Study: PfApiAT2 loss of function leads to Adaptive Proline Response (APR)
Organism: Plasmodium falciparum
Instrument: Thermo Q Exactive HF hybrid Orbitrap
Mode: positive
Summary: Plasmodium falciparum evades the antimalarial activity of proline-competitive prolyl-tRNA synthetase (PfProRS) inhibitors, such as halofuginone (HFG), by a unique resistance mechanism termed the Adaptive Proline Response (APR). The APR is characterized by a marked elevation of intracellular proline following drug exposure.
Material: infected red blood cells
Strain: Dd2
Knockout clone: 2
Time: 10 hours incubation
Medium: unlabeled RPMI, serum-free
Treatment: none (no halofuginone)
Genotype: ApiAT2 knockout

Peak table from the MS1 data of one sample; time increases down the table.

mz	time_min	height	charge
124.087	10.64	7.0e5	-
118.086	10.65	2.0e6	-
146.158	10.66	7.5e5	-
233.197	10.67	2.7e5	-
84.960	10.67	5.4e5	-
214.080	10.68	3.8e5	-
104.107	10.68	1.8e6	-
216.096	10.68	2.6e5	-
130.142	10.69	1.6e6	-
215.089	10.69	2.8e5	-
75.092	10.69	1.3e6	-
185.116	10.71	3.8e5	-
118.065	10.71	8.5e5	-
84.081	10.71	4.8e5	-
168.147	10.72	1.7e6	-
187.218	10.72	2.9e5	-
148.171	10.73	1.0e6	-
118.086	10.74	1.5e6	-
541.303	10.74	2.5e5	-
75.092	10.75	1.8e6	-
125.986	10.75	1.6e6	-
203.223	10.75	1.6e6	1
230.117	10.75	5.5e5	-
208.087	10.75	2.8e5	-
70.065	10.76	2.8e5	-
118.086	10.76	1.4e6	-
104.107	10.76	7.3e5	-
186.230	10.76	5.1e5	-
84.081	10.78	5.5e5	-
84.960	10.78	4.8e5	-
347.228	10.79	4.2e5	-
160.181	10.79	1.5e6	-
75.092	10.80	1.2e6	-
203.186	10.80	4.7e5	-
289.158	10.81	3.9e5	-
214.079	10.81	3.5e5	-
146.367	10.81	4.9e5	-
187.218	10.82	2.9e5	-
384.771	10.83	4.3e5	2
619.018	10.83	3.7e5	3
